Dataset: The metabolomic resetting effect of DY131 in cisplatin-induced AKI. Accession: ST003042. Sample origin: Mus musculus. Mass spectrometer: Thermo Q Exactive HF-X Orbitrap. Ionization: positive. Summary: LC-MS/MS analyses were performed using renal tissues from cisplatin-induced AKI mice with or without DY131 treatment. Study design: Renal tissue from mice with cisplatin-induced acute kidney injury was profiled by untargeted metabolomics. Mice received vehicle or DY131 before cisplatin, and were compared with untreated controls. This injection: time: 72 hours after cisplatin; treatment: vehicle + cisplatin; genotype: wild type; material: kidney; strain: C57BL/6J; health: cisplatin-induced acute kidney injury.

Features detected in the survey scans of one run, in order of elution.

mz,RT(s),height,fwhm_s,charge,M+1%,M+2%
187.1,5,5.7e4,4,-,-,-
192.1,5,6.3e3,9,-,-,-
292.1,6,9.3e3,5,-,-,-
265.1,7,6.0e3,6,-,-,-
250.2,7,5.5e3,9,-,-,-
140.1,9,2.9e5,6,-,-,-
236.1,9,2.4e4,6,-,-,-
198.1,9,1.3e4,15,-,-,-
187.1,10,4.8e4,5,-,-,-
229.2,10,1.0e4,17,-,-,-
322.1,10,8.8e3,10,-,-,-
217.1,10,8.0e3,10,-,-,-
354.3,10,7.3e3,6,-,-,-
85.1,11,8.0e4,9,-,-,-
71.1,11,7.1e3,10,-,-,-
174.1,13,2.8e4,21,-,-,-
236.1,14,2.5e4,5,-,-,-
254.2,14,6.0e3,5,-,-,-
282.2,15,7.1e3,10,-,-,-
208.2,16,1.8e5,9,-,-,-
256.3,16,6.4e4,7,-,-,-
187.1,16,6.0e4,7,-,-,-
243.1,16,3.8e4,11,-,-,-
297.2,16,8.4e3,8,-,-,-
189.1,17,6.4e3,12,-,-,-
464.1,18,4.9e4,3,-,-,-
246.1,18,8.9e3,17,-,-,-
113.0,18,1.0e5,25,-,-,-
142.1,18,7.5e4,5,-,-,-
314.2,18,9.3e3,8,-,-,-
685.2,18,6.9e3,7,-,-,-
208.2,20,1.9e5,18,-,-,-
85.1,20,9.4e4,13,-,-,-
268.1,20,1.4e4,7,-,-,-
269.1,20,9.1e3,10,-,-,-
140.1,21,3.1e5,22,-,-,-
257.3,21,1.4e4,15,-,-,-
686.2,21,5.4e3,8,-,-,-
163.0,22,9.8e4,7,-,-,-
265.1,22,9.5e4,3,-,-,-
213.2,22,2.3e4,11,-,-,-
429.4,23,3.9e5,4,-,-,-
491.3,23,1.4e5,3,-,-,-
155.1,23,9.0e4,5,-,-,-
148.0,23,5.5e4,5,-,-,-
338.2,23,8.3e3,12,-,-,-
445.4,24,8.4e4,4,1,27,-
211.2,24,9.1e3,17,-,-,-
414.1,25,2.5e5,4,1,18,-
209.1,25,2.2e5,4,-,-,-
206.1,25,7.2e4,4,-,-,-
279.2,25,7.3e3,8,-,-,-
162.1,26,1.5e5,4,-,-,-
242.0,26,9.5e4,4,-,-,-
323.1,26,2.2e4,3,-,-,-
137.0,27,1.4e5,12,-,-,-
154.1,27,8.9e4,5,-,-,-
184.2,27,1.2e4,13,-,-,-
110.1,28,1.2e5,5,-,-,-
226.0,28,8.7e4,5,-,-,-
151.1,29,3.7e5,4,-,-,-
133.1,29,2.4e5,4,-,-,-
231.0,29,2.3e5,4,-,-,-
118.1,29,2.2e5,4,-,-,-
249.1,29,1.8e5,4,-,-,-
265.1,29,1.5e5,5,1,23,-
247.1,29,1.4e5,4,-,-,-
214.0,29,1.1e5,3,-,-,-
236.0,29,8.9e4,3,-,-,-
150.1,29,4.3e4,3,-,-,-
174.1,29,2.4e4,5,-,-,-
236.1,30,2.0e5,4,-,-,-
795.6,31,3.8e5,3,1,57,-
538.2,31,3.8e5,3,-,-,-
612.2,31,3.1e5,4,-,-,-
898.8,31,2.9e5,4,1,52,-
896.8,31,2.9e5,4,1,75,-
872.8,31,2.5e5,4,1,60,-
922.8,31,2.3e5,3,1,50,-
870.8,31,2.0e5,3,1,58,-
921.8,31,1.9e5,3,-,-,-
846.7,31,1.6e5,6,-,-,-
844.7,31,1.4e5,7,1,73,-
818.7,31,1.1e5,3,-,-,-
197.1,31,3.5e5,4,-,-,-
311.2,31,3.4e5,4,-,-,-
686.6,31,3.1e5,4,-,-,-
223.1,31,2.7e5,3,-,-,-
322.1,31,2.3e5,4,-,-,-
662.6,31,1.7e5,4,-,-,-
874.8,31,1.6e5,5,1,69,-
734.6,31,1.5e5,4,-,-,-
654.5,31,1.4e5,5,-,-,-
704.5,31,1.2e5,4,-,-,-
848.8,31,9.9e4,4,-,-,-
141.1,31,5.6e4,5,-,-,-
202.0,31,2.9e4,5,-,-,-
459.3,32,2.4e5,3,-,-,-
445.4,32,1.4e5,4,-,-,-
670.6,32,1.3e5,5,-,-,-
444.4,33,2.0e5,5,-,-,-
161.1,33,1.5e5,5,-,-,-
781.5,33,1.5e5,6,-,-,-
617.5,33,1.3e5,4,-,-,-
285.3,33,1.2e5,4,-,-,-
267.2,33,1.1e5,5,-,-,-
383.3,33,1.1e5,5,-,-,-
163.1,33,7.4e4,5,-,-,-
165.1,33,7.0e4,4,-,-,-
243.2,33,5.2e4,5,-,-,-
215.2,33,5.1e4,4,-,-,-
81.0,33,4.1e4,7,-,-,-
574.6,34,3.8e5,4,-,-,-
503.3,34,3.7e5,5,-,-,-
133.1,34,3.1e5,5,-,-,-
418.2,34,3.1e5,3,1,41,-
226.2,34,2.7e5,4,-,-,-
618.6,34,1.9e5,4,-,-,-
149.1,34,1.5e5,5,-,-,-
158.1,34,1.3e5,4,-,-,-
593.6,34,1.3e5,4,-,-,-
209.2,34,8.5e4,4,-,-,-
250.2,34,8.0e4,7,-,-,-
186.1,34,6.5e4,4,-,-,-
172.1,35,3.5e5,4,-,-,-
403.2,35,3.1e5,5,-,-,-
109.1,35,2.4e5,4,-,-,-
373.1,35,2.3e5,5,-,-,-
437.4,35,1.6e5,5,-,-,-
434.4,35,1.6e5,5,-,-,-
188.1,35,1.4e5,4,-,-,-
142.1,35,1.3e5,4,-,-,-
242.0,35,1.1e5,3,-,-,-
198.2,35,8.1e4,3,-,-,-
183.1,35,4.8e4,5,-,-,-
165.9,36,3.7e5,3,-,-,-
156.1,36,1.7e5,3,-,-,-
194.2,36,1.5e5,16,-,-,-
167.9,36,1.4e5,4,-,-,-
205.0,36,1.3e5,3,-,-,-
97.0,36,1.1e5,4,-,-,-
253.2,36,8.7e4,4,-,-,-
95.1,37,2.4e5,5,-,-,-
858.6,38,3.7e5,4,-,-,-
217.2,38,2.4e5,11,-,-,-
140.1,43,3.3e5,11,-,-,-
884.5,44,2.1e5,3,-,-,-
172.1,44,1.0e5,6,-,-,-
95.1,45,1.9e5,4,-,-,-
203.1,45,1.8e5,8,-,-,-
274.3,45,1.3e5,4,-,-,-
361.3,46,2.7e5,5,-,-,-
838.6,46,1.7e5,6,-,-,-
91.0,46,4.7e4,4,-,-,-
137.1,47,2.0e5,13,-,-,-
773.5,47,1.2e5,5,-,-,-
228.2,47,6.1e4,6,-,-,-
189.1,48,2.5e5,4,-,-,-
196.1,48,2.5e5,5,-,-,-
311.3,48,1.3e5,4,-,-,-
701.6,48,5.3e4,10,-,-,-
127.1,48,2.2e5,5,-,-,-
191.1,48,1.9e5,5,-,-,-
99.1,48,1.5e5,14,-,-,-
682.6,48,7.0e4,8,-,-,-
518.5,48,6.2e4,5,-,-,-
234.1,48,6.2e4,4,-,-,-
698.6,49,1.1e5,5,-,-,-
212.2,50,3.1e5,5,-,-,-
116.1,51,3.5e5,5,-,-,-
129.1,51,6.4e4,12,-,-,-
209.2,51,4.6e4,8,-,-,-
158.1,52,2.1e5,11,-,-,-
233.1,52,2.0e5,5,-,-,-
95.1,52,1.9e5,11,-,-,-
253.1,52,1.3e5,5,-,-,-
157.1,52,7.6e4,8,-,-,-
141.1,53,7.5e4,8,-,-,-
354.0,54,7.6e4,9,-,-,-
765.5,55,2.7e5,10,-,-,-
148.0,55,2.0e5,13,-,-,-
623.5,55,6.7e4,11,-,-,-
100.1,56,3.0e5,6,-,-,-
88.1,56,1.1e5,6,-,-,-
600.5,56,4.4e4,7,-,-,-
295.1,57,3.8e5,5,-,-,-
149.1,57,9.1e4,9,-,-,-
237.2,57,3.8e4,8,-,-,-
208.2,58,3.2e5,11,-,-,-
89.1,58,2.0e5,5,-,-,-
300.3,59,1.8e5,10,-,-,-
282.3,60,3.5e5,7,-,-,-
878.6,60,3.4e5,7,-,-,-
627.5,60,2.5e5,18,-,-,-
98.1,60,1.4e5,10,-,-,-
95.1,61,2.1e5,7,-,-,-
85.1,61,1.4e5,20,-,-,-
140.1,62,2.7e5,13,-,-,-
169.1,62,2.3e5,27,-,-,-
118.1,62,2.0e5,9,-,-,-
625.5,62,1.9e5,7,-,-,-
161.1,63,2.7e5,3,-,-,-
344.3,65,1.8e5,7,-,-,-
143.1,66,8.3e4,15,-,-,-
156.1,66,1.0e5,6,-,-,-
132.1,66,8.8e4,14,-,-,-
99.1,67,1.2e5,11,-,-,-
109.1,69,2.2e5,24,-,-,-
88.1,69,1.4e5,12,-,-,-
385.3,69,1.3e5,32,-,-,-
778.6,70,2.8e5,42,-,-,-
256.3,70,1.7e5,17,-,-,-
90.1,70,1.1e5,9,-,-,-
879.6,70,1.0e5,9,-,-,-
194.1,71,8.3e4,13,-,-,-
88.1,73,2.8e5,5,-,-,-
234.2,74,3.0e5,4,-,-,-
700.6,74,1.5e5,9,-,-,-
138.1,74,9.6e4,10,-,-,-
682.6,74,9.0e4,7,-,-,-
82.0,75,1.6e5,15,-,-,-
116.1,75,7.6e4,7,-,-,-
520.5,75,5.5e4,7,-,-,-
753.6,75,2.0e5,10,-,-,-
856.6,75,1.7e5,23,-,-,-
206.1,77,2.3e5,21,-,-,-
191.1,77,1.6e5,7,-,-,-
232.1,77,1.3e5,22,-,-,-
99.1,77,1.2e5,6,-,-,-
181.0,79,8.2e4,18,-,-,-
140.1,80,2.6e5,23,-,-,-
304.3,81,1.1e5,10,-,-,-
127.1,82,2.3e5,9,-,-,-
206.1,82,2.1e5,15,-,-,-
94.1,82,7.5e4,18,-,-,-
83.1,83,3.7e5,35,-,-,-
390.3,83,1.0e5,4,-,-,-
753.6,84,2.4e5,47,-,-,-
252.3,84,1.4e5,4,-,-,-
85.0,84,1.3e5,5,-,-,-
113.1,85,7.8e4,6,-,-,-
203.1,85,6.2e4,4,-,-,-
94.1,85,1.0e5,9,-,-,-
777.6,86,1.8e5,13,-,-,-
860.6,86,8.5e4,9,-,-,-
77.0,86,4.3e4,8,-,-,-
74.1,87,3.8e5,5,-,-,-
738.5,87,1.8e5,7,-,-,-
702.6,87,1.3e5,14,-,-,-
256.3,89,1.7e5,13,-,-,-
771.6,89,1.6e5,13,-,-,-
85.1,89,1.2e5,8,-,-,-
858.6,89,8.1e4,6,-,-,-
144.1,90,3.6e5,10,-,-,-
727.5,90,1.5e5,11,-,-,-
224.1,90,1.4e5,23,-,-,-
364.3,90,6.3e4,7,-,-,-
183.1,91,2.0e5,10,-,-,-
628.5,92,6.3e4,11,-,-,-
88.3,93,8.7e4,13,-,-,-
80.0,93,6.7e4,6,-,-,-
90.1,94,1.6e5,22,-,-,-
96.0,94,5.4e4,9,-,-,-
82.1,95,1.4e5,23,-,-,-
137.0,96,8.6e4,10,-,-,-
162.1,97,1.0e5,23,-,-,-
99.1,98,2.4e5,20,-,-,-
121.1,98,1.8e5,5,-,-,-
138.1,98,1.5e5,39,-,-,-
837.6,99,3.0e5,33,-,-,-
81.0,99,1.9e5,18,-,-,-
116.1,99,8.0e4,17,-,-,-
140.1,100,2.9e5,14,-,-,-
779.6,100,1.2e5,7,-,-,-
296.1,102,1.6e5,9,-,-,-
113.1,102,1.0e5,13,-,-,-
171.1,104,1.8e5,119,-,-,-
247.1,104,5.5e4,5,-,-,-
150.1,105,3.2e5,10,-,-,-
718.6,105,9.1e4,13,-,-,-
143.1,105,6.1e4,10,-,-,-
339.3,105,5.7e4,7,-,-,-
90.1,106,1.5e5,16,-,-,-
94.1,107,8.7e4,19,-,-,-
141.1,107,5.7e4,14,-,-,-
89.1,108,1.0e5,25,-,-,-
256.3,109,2.8e5,20,-,-,-
120.1,109,1.5e5,38,-,-,-
779.6,109,1.2e5,20,-,-,-
817.6,110,2.0e5,6,-,-,-
148.1,111,8.6e4,23,-,-,-
727.5,112,1.4e5,7,-,-,-
813.6,113,2.7e5,7,-,-,-
180.1,113,6.8e4,22,-,-,-
206.1,113,1.8e5,63,-,-,-
85.1,114,1.3e5,15,-,-,-
583.5,114,7.1e4,35,-,-,-
140.1,115,2.2e5,8,-,-,-
247.2,115,1.3e5,9,-,-,-
94.1,115,9.8e4,14,-,-,-
207.2,116,9.1e4,50,-,-,-
337.3,117,1.1e5,19,-,-,-
237.2,117,5.4e4,20,-,-,-
625.5,119,1.5e5,66,-,-,-
337.3,119,9.6e4,5,-,-,-
83.1,120,3.4e5,49,-,-,-
771.6,120,1.6e5,7,-,-,-
130.1,121,2.1e5,5,-,-,-
226.2,121,1.1e5,13,-,-,-
726.5,122,3.3e5,45,-,-,-
90.1,122,1.4e5,8,-,-,-
272.3,123,2.1e5,4,-,-,-
232.1,123,1.8e5,10,-,-,-
339.3,123,8.3e4,25,-,-,-
703.5,124,9.3e4,38,-,-,-
777.6,124,5.9e4,5,-,-,-
773.6,126,1.2e5,17,-,-,-
166.0,126,1.0e5,11,-,-,-
337.3,126,9.4e4,7,-,-,-
813.6,127,2.7e5,5,-,-,-
727.5,127,1.5e5,7,-,-,-
96.1,127,5.3e4,9,-,-,-
140.1,129,2.5e5,5,-,-,-
167.1,129,1.4e5,44,-,-,-
285.1,129,1.2e5,19,-,-,-
701.5,129,8.7e4,10,-,-,-
623.5,129,7.1e4,16,-,-,-
599.5,130,1.8e5,41,-,-,-
127.1,130,7.5e4,32,-,-,-
232.1,131,2.4e5,10,-,-,-
212.2,131,1.2e5,56,-,-,-
165.1,131,5.9e4,14,-,-,-
771.6,132,1.7e5,15,-,-,-
626.5,132,4.8e4,8,-,-,-
140.1,133,2.6e5,10,-,-,-
600.5,133,9.4e4,33,-,-,-
209.2,133,3.9e4,9,-,-,-
94.1,134,7.7e4,23,-,-,-
245.1,134,7.3e4,7,-,-,-
251.1,135,1.1e5,8,-,-,-
337.3,135,9.6e4,14,-,-,-
200.0,136,6.1e4,10,-,-,-
137.0,137,2.3e5,11,-,-,-
813.6,137,2.2e5,10,-,-,-
163.0,137,1.9e5,7,-,-,-
628.5,137,1.3e5,33,-,-,-
148.1,137,6.7e4,25,-,-,-
772.6,138,2.0e5,35,-,-,-
702.5,138,1.8e5,26,-,-,-
700.5,138,1.4e5,34,1,48,-
162.1,138,1.4e5,28,-,-,-
340.1,138,8.7e4,43,-,-,-
160.1,138,8.3e4,18,-,-,-
81.0,139,1.4e5,20,-,-,-
719.6,139,9.1e4,25,-,-,-
381.2,139,6.9e4,12,-,-,-
194.2,140,1.3e5,63,-,-,-
727.5,140,1.1e5,10,-,-,-
90.1,141,2.1e5,22,-,-,-
368.4,141,1.4e5,4,-,-,-
209.2,141,4.6e4,8,-,-,-
211.1,142,1.8e5,8,-,-,-
116.1,142,7.6e4,27,-,-,-
188.1,142,4.3e4,7,-,-,-
140.1,142,2.5e5,8,-,-,-
218.1,142,6.5e4,10,-,-,-
152.1,142,3.8e4,6,-,-,-
142.1,143,1.0e5,22,-,-,-
692.6,143,5.2e4,16,-,-,-
158.1,143,4.0e4,8,-,-,-
187.1,144,7.2e4,24,-,-,-
82.0,144,4.3e4,6,-,-,-
536.2,145,3.8e4,14,-,-,-
285.1,146,1.8e5,15,-,-,-
124.1,146,1.6e5,12,-,-,-
601.5,146,8.6e4,31,-,-,-
74.1,147,1.6e5,15,-,-,-
720.6,148,1.8e5,19,1,47,-
199.1,148,1.1e5,10,-,-,-
690.5,148,4.9e4,9,-,-,-
208.2,149,2.6e5,66,-,-,-
707.5,149,2.6e5,19,-,-,-
718.6,149,1.9e5,34,-,-,-
260.1,149,1.3e5,15,-,-,-
303.2,149,1.2e5,14,-,-,-
575.5,149,7.3e4,28,-,-,-
603.5,149,6.5e4,24,-,-,-
310.2,149,6.4e4,23,-,-,-
398.8,149,5.0e4,7,-,-,-
162.1,150,1.7e5,12,-,-,-
704.5,150,8.9e4,29,-,-,-
167.1,150,8.1e4,13,-,-,-
140.1,151,2.3e5,10,-,-,-
180.1,151,1.2e5,13,-,-,-
132.1,151,8.9e4,68,-,-,-
143.1,151,7.9e4,15,-,-,-
82.0,151,4.8e4,6,-,-,-
298.1,151,3.8e4,9,-,-,-
169.1,152,2.4e5,25,-,-,-
81.0,152,1.6e5,15,-,-,-
